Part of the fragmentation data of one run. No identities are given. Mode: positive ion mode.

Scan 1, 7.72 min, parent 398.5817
(267.1799,100) / (265.1696,65) / (379.2365,25) / (253.1824,18) / (271.2543,13) / (159.0833,12) / (338.0695,11) / (380.2704,11) / (282.2476,11) / (157.0697,11) / (380.0910,10) / (337.1058,10) / (171.0693,9) / (281.1591,8) / (268.2005,8) / (129.0878,8) / (255.0664,8) / (272.2073,8) / (282.9281,7) / (183.1468,7) / (381.2332,7) / (197.1133,7)

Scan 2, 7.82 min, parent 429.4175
(412.2805,100) / (394.2538,42) / (411.2321,34) / (410.2398,23) / (227.1797,17) / (328.2236,15) / (245.1660,14) / (247.1557,13) / (409.2961,12) / (329.1581,8) / (393.2516,8) / (248.2031,6) / (261.2275,6) / (358.1997,6) / (414.2625,6) / (168.1369,6) / (314.2571,5) / (302.2245,4) / (249.2544,4)

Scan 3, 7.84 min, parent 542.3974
(482.1189,100) / (483.1069,42) / (422.1402,26) / (358.0761,26) / (423.2509,21) / (298.0254,20) / (481.1250,14) / (424.1666,12) / (299.0150,11) / (359.0200,8) / (484.1077,7) / (524.1846,4) / (481.2904,4)

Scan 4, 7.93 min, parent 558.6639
(488.1135,100) / (307.1171,58) / (308.0700,48) / (489.0931,35) / (306.0897,28) / (470.1562,17) / (515.1683,16) / (540.1860,12) / (309.0826,11) / (516.1323,7) / (499.0938,6) / (490.1105,5)

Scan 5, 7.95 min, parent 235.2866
(175.1396,100) / (217.1369,93) / (199.1396,40) / (121.1136,18) / (101.1325,18) / (179.1692,13) / (119.1568,12) / (218.1719,12) / (176.1358,8) / (189.1770,7) / (133.0849,7) / (161.1071,6) / (107.0944,6) / (200.1375,6) / (157.0911,5) / (173.1437,5) / (111.1286,5) / (109.1049,4) / (165.1526,4)

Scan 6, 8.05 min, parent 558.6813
(541.1481,100) / (540.2324,78) / (542.2064,78) / (320.0992,75) / (539.2122,68) / (281.1181,67) / (494.2256,66) / (488.1476,65) / (308.0281,61) / (525.1943,54) / (307.0927,50) / (512.1539,47) / (489.1898,47) / (514.2123,40) / (523.0688,34) / (524.1052,30) / (495.1704,29) / (522.0679,27) / (511.0038,27) / (513.1625,25) / (422.0236,24) / (306.0201,22)

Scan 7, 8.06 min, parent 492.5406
(247.0216,100) / (474.1899,89) / (192.0138,87) / (408.1552,45) / (218.0136,43) / (476.1854,30) / (270.0380,26) / (354.0932,25) / (336.0936,23) / (475.1755,23) / (323.1679,17) / (418.1464,16) / (248.0140,14) / (235.9961,12) / (337.1035,11) / (409.1683,11) / (258.0743,8) / (410.1349,8) / (232.1093,8) / (193.0418,6) / (422.2342,6) / (244.0312,6)

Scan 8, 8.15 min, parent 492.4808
(247.0121,100) / (192.0077,88) / (474.1761,70) / (218.0139,54) / (408.1384,39) / (476.2260,29) / (354.1028,27) / (336.1087,25) / (418.1579,24) / (269.9994,20) / (475.1920,20) / (323.2126,18) / (409.1043,16) / (247.9946,11) / (286.0414,11) / (337.0958,10) / (312.0413,9) / (259.9943,8) / (193.0274,8) / (258.0618,7) / (204.0330,7) / (271.0187,7)

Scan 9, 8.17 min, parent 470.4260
(314.1221,100) / (452.1960,37) / (315.1223,25) / (396.1789,25) / (453.2005,13) / (434.1662,12) / (380.1394,7) / (332.1152,6) / (397.1502,6) / (283.1953,5) / (398.1599,4)

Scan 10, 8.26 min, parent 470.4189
(314.1227,100) / (452.2112,62) / (396.1792,44) / (453.1532,24) / (315.1338,23) / (434.2404,18) / (397.1813,13) / (398.1633,10) / (380.1289,10) / (451.1903,6) / (381.0893,5) / (400.1927,5) / (414.1183,4) / (435.2262,4)

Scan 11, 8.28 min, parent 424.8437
(407.2740,100) / (405.2486,79) / (389.2643,33) / (406.2402,28) / (387.2510,15) / (408.2751,15) / (309.1816,10) / (379.2620,10) / (337.2169,10) / (353.1587,9) / (363.2877,9) / (381.2238,8) / (307.1782,8) / (283.1977,8) / (301.1690,7) / (355.2547,7) / (281.1718,7) / (377.2981,6) / (347.3039,6) / (319.1057,6) / (317.1653,6) / (235.1467,6)

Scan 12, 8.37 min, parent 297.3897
(184.0515,100) / (149.1410,44) / (121.1644,43) / (125.0695,31) / (111.0765,30) / (141.0868,26) / (163.1452,25) / (135.1259,23) / (181.0874,21) / (237.1562,17) / (169.0608,17) / (155.0880,17) / (137.1398,17) / (173.1621,14) / (167.0581,13) / (223.1020,12) / (159.0971,12) / (139.0683,11) / (219.1301,11) / (209.1820,11) / (191.1031,10) / (183.0406,10)

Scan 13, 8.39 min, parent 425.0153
(407.2500,100) / (405.2440,44) / (389.2481,24) / (408.2827,23) / (406.2408,12) / (387.2695,11) / (309.1788,11) / (377.2713,8) / (283.2036,8) / (390.2438,7) / (371.3028,7) / (291.1669,7) / (199.1335,6) / (237.0773,5) / (215.1225,5) / (395.2518,5) / (255.1607,5) / (353.2182,5) / (310.2236,5) / (299.1403,4) / (197.1213,4) / (363.2755,4)

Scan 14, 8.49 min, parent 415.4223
(119.0953,100) / (295.0884,37) / (277.0773,22) / (133.1275,20) / (397.1461,12) / (127.0453,11) / (120.1256,8) / (296.0605,6) / (117.1291,5)

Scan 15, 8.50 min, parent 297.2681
(184.0586,100) / (277.9519,80) / (279.2439,54) / (185.0794,45) / (135.1323,43) / (149.1596,42) / (163.1780,37) / (121.0965,36) / (237.2439,36) / (134.0809,35) / (111.1117,30) / (133.1165,28) / (169.0552,27) / (278.1989,26) / (173.1474,25) / (107.0918,24) / (137.1098,23) / (180.9822,22) / (124.9583,21) / (233.1510,20) / (128.0312,20) / (123.0449,19)

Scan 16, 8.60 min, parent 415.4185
(119.1160,100) / (295.0580,36) / (277.0695,18) / (397.1383,15) / (133.0678,13) / (279.0306,8) / (120.1355,7) / (127.0937,6) / (117.1097,6) / (259.0026,6) / (247.0728,6) / (296.1328,6) / (151.0650,5) / (396.2743,5)

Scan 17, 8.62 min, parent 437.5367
(303.0854,100) / (421.2563,93) / (419.2744,43) / (391.1778,28) / (403.2721,27) / (420.1819,26) / (407.2828,23) / (408.1923,22) / (393.1860,22) / (401.2878,18) / (418.2275,18) / (281.1007,18) / (161.0797,15) / (207.1033,13) / (193.1348,12) / (304.0532,10) / (402.1424,10) / (367.2457,10) / (215.1136,10) / (205.1071,9) / (243.0931,9) / (223.1486,8)

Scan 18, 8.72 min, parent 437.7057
(419.2150,100) / (421.2377,68) / (420.2174,54) / (377.1902,32) / (303.1014,29) / (401.1894,21) / (418.2615,21) / (391.3222,21) / (367.1717,17) / (393.2315,12) / (402.2590,11) / (403.1814,11) / (163.1260,10) / (323.1972,10) / (375.2678,9) / (369.1646,9) / (333.1544,9) / (321.1906,8) / (373.1840,8) / (243.0723,7) / (293.1879,7) / (376.3102,7)

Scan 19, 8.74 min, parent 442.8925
(425.2822,100) / (423.2529,98) / (424.2807,38) / (405.2443,36) / (407.2368,31) / (261.1608,24) / (426.2248,17) / (353.1863,13) / (371.2134,10) / (406.2461,10) / (389.2962,7) / (397.2499,7) / (307.1895,7) / (265.1256,6) / (335.1209,6) / (395.2516,5) / (325.1990,5) / (213.1369,5) / (369.2713,4) / (225.1243,4) / (283.1854,4) / (319.1687,4)

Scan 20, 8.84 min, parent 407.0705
(389.2658,100) / (387.2568,36) / (379.2858,19) / (319.1540,17) / (239.1270,16) / (347.2091,14) / (337.1638,13) / (371.2792,11) / (388.2140,10) / (291.2641,9) / (317.1357,9) / (229.1192,8) / (267.1613,8) / (335.1727,7) / (281.1611,7) / (309.2634,7) / (301.1864,6) / (390.2668,6) / (241.1630,6) / (283.1380,6) / (361.3276,6) / (293.1467,6)

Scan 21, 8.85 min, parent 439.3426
(161.1211,100) / (421.2326,72) / (423.2845,40) / (422.2881,24) / (420.2444,22) / (403.2076,20) / (162.1323,20) / (405.2281,18) / (375.2606,12) / (279.1156,11) / (311.0958,11) / (381.1688,10) / (304.1511,9) / (339.1313,9) / (402.2521,9) / (265.1261,9) / (379.1504,8) / (393.2705,8) / (215.0540,8) / (165.1629,8) / (231.0949,8) / (352.2888,8)

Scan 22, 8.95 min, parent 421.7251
(361.2249,100) / (362.1845,19) / (405.2081,13) / (403.2537,8) / (387.2479,7)

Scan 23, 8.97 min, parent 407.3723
(389.2211,100) / (390.2310,28) / (388.2471,27) / (391.3015,14) / (337.1830,13) / (371.2463,12) / (239.1280,12) / (379.2766,11) / (319.2387,10) / (361.1878,8) / (347.2305,7) / (279.1940,7) / (240.0997,7) / (306.2169,6) / (223.0628,6) / (293.2034,5) / (275.1524,5) / (256.0947,5) / (241.0821,5) / (249.1972,5) / (338.1421,5) / (237.0844,5)

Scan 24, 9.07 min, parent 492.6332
(474.3080,100) / (456.2985,39) / (475.2615,30) / (457.2962,14) / (476.1979,5)

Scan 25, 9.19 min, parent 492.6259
(474.2944,100) / (456.2971,31) / (475.2590,25) / (476.2169,8) / (457.2615,8)

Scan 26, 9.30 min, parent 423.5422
(165.1031,100) / (405.2509,55) / (407.2818,23) / (362.2535,21) / (299.1043,15) / (406.2325,14) / (166.1260,13) / (281.1570,12) / (361.2228,9) / (389.2647,8) / (387.1806,7) / (179.1366,6) / (379.3093,6) / (123.1300,4)

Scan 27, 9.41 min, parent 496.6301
(478.3470,100) / (479.3228,35) / (236.1616,11) / (480.3182,6)

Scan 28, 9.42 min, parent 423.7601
(407.2945,100) / (389.2909,84) / (405.2735,82) / (404.2581,48) / (379.2475,33) / (165.1652,22) / (319.2154,22) / (406.2831,22) / (337.1925,21) / (283.0945,12) / (381.2899,12) / (363.2014,11) / (361.2614,11) / (301.1047,10) / (191.0338,9) / (227.1268,8) / (387.2449,8) / (353.1667,8) / (355.1478,8) / (293.2425,8) / (369.2844,7) / (291.1909,7)

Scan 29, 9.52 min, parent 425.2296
(407.2862,100) / (405.2433,69) / (389.2743,45) / (406.2841,34) / (408.2601,28) / (390.2798,24) / (335.1293,19) / (353.1708,16) / (379.2324,14) / (387.2856,13) / (307.2287,10) / (293.1741,10) / (265.1948,9) / (267.1870,9) / (165.1178,9) / (395.1899,8) / (337.1493,8) / (388.2828,7) / (355.1963,7) / (319.1656,7) / (336.1502,7) / (380.1826,7)

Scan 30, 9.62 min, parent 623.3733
(423.1929,100) / (569.1932,87) / (604.2384,81) / (478.2975,63) / (495.2201,61) / (551.1599,51) / (621.3495,50) / (605.2540,46) / (477.2898,45) / (606.0451,44) / (369.1187,39) / (496.2186,33) / (604.9661,29) / (588.1459,27) / (581.2355,26) / (510.2268,26) / (552.2001,24) / (424.1613,24) / (577.9805,23) / (606.2767,22) / (560.0454,21) / (558.1999,21)

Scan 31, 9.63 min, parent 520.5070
(502.2774,100) / (503.2686,25) / (184.0664,25) / (504.2697,9)

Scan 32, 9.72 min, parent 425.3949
(389.2702,100) / (407.2471,74) / (390.2627,34) / (408.2444,23) / (379.2441,12) / (361.3032,12) / (337.2092,9) / (381.2343,7) / (406.2415,5) / (309.1857,4) / (267.1600,4)

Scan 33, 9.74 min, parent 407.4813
(389.2438,100) / (379.2989,41) / (390.2309,31) / (361.2936,28) / (371.2148,27) / (337.2164,21) / (319.1063,15) / (380.2564,12) / (291.1650,11) / (362.2965,9) / (388.2597,8) / (249.1112,8) / (241.1260,8) / (283.1819,7) / (309.1530,7) / (293.0939,7) / (163.1050,7) / (321.1656,7) / (372.2712,7) / (225.1385,6) / (335.2401,6) / (323.1329,6)

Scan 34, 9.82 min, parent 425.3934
(407.2676,100) / (389.2835,34) / (408.2543,27) / (405.2761,20) / (379.2807,18) / (390.2688,13) / (361.3013,11) / (337.2027,10) / (406.2905,9) / (380.2816,8) / (355.2193,6) / (295.2205,6) / (371.2515,6) / (215.1789,5) / (319.2584,5) / (291.1779,5) / (387.2150,5) / (305.1848,4)

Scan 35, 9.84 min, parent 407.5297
(389.2491,100) / (379.2984,34) / (390.2518,31) / (337.2100,27) / (371.2418,19) / (267.1828,15) / (301.1619,15) / (319.2339,14) / (229.1678,12) / (279.2237,12) / (309.1689,11) / (231.1328,8) / (197.1154,8) / (363.2552,8) / (380.3138,8) / (361.2835,8) / (291.1490,7) / (213.1326,7) / (237.2117,7) / (225.1249,7) / (199.1584,7) / (177.1801,6)

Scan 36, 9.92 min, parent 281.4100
(168.0551,100) / (125.0300,74) / (167.0394,48) / (123.1074,30) / (169.0994,28) / (153.0070,27) / (139.0951,24) / (154.9597,20) / (109.1251,19) / (265.0844,17) / (154.0219,16) / (176.9905,16) / (209.0219,15) / (111.1191,15) / (186.1027,13) / (115.0841,12) / (265.2312,12) / (133.1125,12) / (247.1777,11) / (137.1168,11) / (196.0531,11) / (221.1782,11)

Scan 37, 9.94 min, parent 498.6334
(480.3573,100) / (481.3091,31) / (236.1447,10) / (482.3507,7)

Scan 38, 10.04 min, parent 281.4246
(168.1174,100) / (262.1247,43) / (109.0987,33) / (155.0794,28) / (161.1696,26) / (272.9627,23) / (167.1189,23) / (265.2235,20) / (234.1782,19) / (263.0234,19) / (223.0257,18) / (123.1053,16) / (169.0863,15) / (111.1470,14) / (250.8343,14) / (107.1151,13) / (177.0845,13) / (141.1154,13) / (196.2093,11) / (162.9906,11) / (247.1157,10) / (223.9908,10)

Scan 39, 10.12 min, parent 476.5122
(458.3268,100) / (459.2987,32) / (440.2996,27) / (441.3112,9) / (460.3033,5) / (260.1129,4)

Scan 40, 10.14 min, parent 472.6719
(454.2611,100) / (455.2424,28) / (316.0983,12) / (456.2995,11)

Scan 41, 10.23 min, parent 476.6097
(458.3073,100) / (459.2671,32) / (440.2734,20) / (457.2937,9) / (441.3856,7) / (460.2634,6) / (260.1569,4)

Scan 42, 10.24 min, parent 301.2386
(245.0192,100) / (245.9899,20) / (282.2576,19) / (189.1935,15) / (192.1228,12) / (255.1135,11) / (265.1332,10) / (291.8657,9) / (194.8655,9) / (292.9907,8) / (173.0532,8) / (157.1227,8) / (202.1158,6) / (185.1468,6) / (273.9283,6) / (104.9278,5) / (215.2405,5) / (204.2360,5) / (190.1782,5) / (111.0842,5) / (199.0846,5) / (274.6997,4)

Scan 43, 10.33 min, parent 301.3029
(203.1488,100) / (245.0402,32) / (189.2072,30) / (204.1168,24) / (281.1590,17) / (283.1809,17) / (173.1107,13) / (299.2999,11) / (205.2255,10) / (286.1428,10) / (187.1928,10) / (157.1543,9) / (171.0495,7) / (119.1105,6) / (246.1038,6) / (229.2786,5) / (190.1772,5) / (253.1158,5) / (272.1174,4) / (161.0538,4) / (287.1602,4) / (259.1032,4)

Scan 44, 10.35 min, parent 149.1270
(107.1792,100) / (121.1051,71) / (105.1939,46) / (119.0526,43) / (106.5840,38) / (120.0203,11)

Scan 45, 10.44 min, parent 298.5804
(270.1428,100) / (268.2095,88) / (280.1146,57) / (185.1468,41) / (215.1470,41) / (271.9272,20)

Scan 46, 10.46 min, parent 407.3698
(389.2581,100) / (390.2528,33) / (346.2072,30) / (345.2470,21) / (391.2748,19) / (337.2097,17) / (371.2663,14) / (361.3098,13) / (319.2288,11) / (265.1713,10) / (347.1942,9) / (293.1366,9) / (291.1237,8) / (243.2012,8) / (163.1424,7) / (229.2182,7) / (275.1465,7) / (215.1572,7) / (267.1129,6) / (157.1452,6) / (321.2930,6) / (323.1735,6)

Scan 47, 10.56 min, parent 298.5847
(279.2075,100) / (281.1428,29) / (261.3030,22) / (269.0898,19) / (185.9652,19) / (270.1907,13) / (209.1657,13) / (238.9626,13) / (269.2749,12) / (255.9602,10) / (203.1154,10) / (217.2406,9) / (270.9281,9) / (245.2717,9) / (241.2093,9) / (226.9997,7) / (267.1158,7) / (154.9948,6) / (185.1153,5) / (141.0835,5) / (215.1779,5) / (198.1164,5)

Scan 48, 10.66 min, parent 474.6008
(456.2697,100) / (438.2759,43) / (457.2722,26) / (439.2679,17) / (458.3039,6) / (440.2799,5)

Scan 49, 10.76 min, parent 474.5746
(456.2758,100) / (438.2767,46) / (457.2547,29) / (314.1139,19) / (439.2825,13) / (458.2906,9) / (315.1423,6)

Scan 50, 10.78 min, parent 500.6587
(482.3460,100) / (485.3102,34) / (483.3610,26) / (269.0000,12) / (481.3105,11) / (236.1199,9) / (484.3212,5)

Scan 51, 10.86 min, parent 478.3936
(192.0055,100) / (354.0842,72) / (460.2065,72) / (217.9943,42) / (356.1311,39) / (336.0807,34) / (270.0452,33) / (312.0324,33) / (247.9816,28) / (260.0237,21) / (338.0678,21) / (246.9991,20) / (286.0717,19) / (298.0771,17) / (243.9927,16) / (328.1201,14) / (355.1183,14) / (272.0800,14) / (461.2031,13) / (296.0256,13) / (337.0954,12) / (357.0968,11)

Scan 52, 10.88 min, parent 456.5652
(438.2239,100) / (439.2158,34) / (231.2132,25) / (292.0847,5) / (294.0623,5) / (437.2556,4) / (420.2259,4) / (386.1321,4)

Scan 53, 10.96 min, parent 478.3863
(192.0248,100) / (354.0821,94) / (460.1948,67) / (217.9562,47) / (356.0679,44) / (336.0955,44) / (270.0695,34) / (248.0047,34) / (312.0472,32) / (247.0235,31) / (355.1148,31) / (338.0994,30) / (461.2562,26) / (272.1007,20) / (286.0331,19) / (232.0920,19) / (296.0126,17) / (193.0103,15) / (337.0407,15) / (204.0333,13) / (314.0500,13) / (328.0709,13)

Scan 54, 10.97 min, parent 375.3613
(159.1075,100) / (157.0930,68) / (249.1214,64) / (359.3124,48) / (251.1203,44) / (356.1680,40) / (197.1201,34) / (346.1583,34) / (305.1921,33) / (263.1562,33) / (291.1203,27) / (129.1023,24) / (209.1269,23) / (357.2314,22) / (160.1540,22) / (177.1298,22) / (304.2310,21) / (142.1728,20) / (223.1104,18) / (250.1382,17) / (170.1061,17) / (235.0979,15)

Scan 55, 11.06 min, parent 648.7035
(535.2484,100) / (435.1882,35) / (536.2435,35) / (463.2272,34) / (563.2482,24) / (350.1874,22) / (336.1471,19) / (322.1213,17) / (549.2750,17) / (436.1827,12) / (464.2545,11) / (218.0852,8) / (449.1721,8) / (308.1028,7) / (564.2273,7) / (537.2672,7) / (550.1544,5) / (323.1114,4) / (422.1589,4)

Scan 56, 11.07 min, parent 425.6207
(407.2665,100) / (408.2486,27) / (379.2759,20) / (389.2646,18) / (337.1873,18) / (299.1650,14) / (309.2083,13) / (215.1364,8) / (319.2265,8) / (281.1433,7) / (390.2604,7) / (355.1559,7) / (409.2657,7) / (347.2590,6) / (406.2337,6) / (291.1908,6) / (283.1346,5) / (361.2376,5) / (310.1965,5) / (255.1839,4) / (298.1266,4) / (323.2147,4)

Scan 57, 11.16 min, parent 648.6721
(535.2686,100) / (563.2685,47) / (350.1768,36) / (536.1967,33) / (336.1674,29) / (564.2395,23) / (463.2260,18) / (322.1248,17) / (435.2195,17) / (421.1904,14) / (351.1624,10) / (549.2772,7) / (436.2159,6) / (323.1308,6) / (464.1646,5) / (308.1360,5) / (337.0953,5) / (537.1547,5) / (422.2415,5) / (218.1185,4)

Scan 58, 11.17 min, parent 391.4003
(373.2657,100) / (321.1978,79) / (227.1593,39) / (303.1889,35) / (374.2308,31) / (289.1970,25) / (322.2187,20) / (307.1539,16) / (163.1852,14) / (177.2032,14) / (215.1769,13) / (265.1799,10) / (275.1630,8) / (261.1501,8) / (228.1380,8) / (281.1577,7) / (225.1242,7) / (304.1275,7) / (293.1380,6) / (290.1655,6) / (279.1891,6) / (241.1986,6)

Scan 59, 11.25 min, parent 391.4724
(373.2656,100) / (163.1742,71) / (321.1898,53) / (227.1446,44) / (374.2570,27) / (303.2205,27) / (225.1296,22) / (293.1664,18) / (241.1784,17) / (261.1486,16) / (275.1869,15) / (322.2113,14) / (215.1358,14) / (289.1700,12) / (228.1122,11) / (280.1657,11) / (247.1141,10) / (279.1664,10) / (304.1926,10) / (372.2861,9) / (209.1319,9) / (197.1667,9)

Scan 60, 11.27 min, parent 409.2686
(391.3016,100) / (389.2178,44) / (390.2501,33) / (381.2787,25) / (321.1837,21) / (392.2591,18) / (339.1169,18) / (215.1966,18) / (373.3046,15) / (265.1573,14) / (337.2272,11) / (285.1672,11) / (303.2281,10) / (307.2136,10) / (363.2965,10) / (319.1656,9) / (267.1172,9) / (379.3474,9) / (325.1876,9) / (281.1688,9) / (311.1876,9) / (283.1177,8)

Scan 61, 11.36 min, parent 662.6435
(549.2550,100) / (336.1699,66) / (550.2596,33) / (449.2384,28) / (337.1120,12) / (450.2683,7) / (551.2484,6) / (354.1974,5) / (218.0678,4)

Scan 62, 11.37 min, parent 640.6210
(196.1354,100) / (214.1155,52) / (527.2418,43) / (612.2850,23) / (427.2129,22) / (197.1176,17) / (528.2760,14) / (613.3469,11) / (445.0875,9) / (428.2439,8) / (314.1003,5) / (185.9123,4)

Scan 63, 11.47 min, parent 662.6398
(549.2487,100) / (336.1650,60) / (550.2387,35) / (449.2349,21) / (337.1844,13) / (354.1454,8) / (450.2003,6) / (218.1176,6) / (551.1985,4)

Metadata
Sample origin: Fungi
MS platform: amaZon X
Preparation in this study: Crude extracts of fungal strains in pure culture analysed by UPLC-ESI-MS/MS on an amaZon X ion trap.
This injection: method: UPLC-ESI-MS/MS, amaZon X; setting: root endosphere isolate; material: crude extract of pure fungal culture
Project: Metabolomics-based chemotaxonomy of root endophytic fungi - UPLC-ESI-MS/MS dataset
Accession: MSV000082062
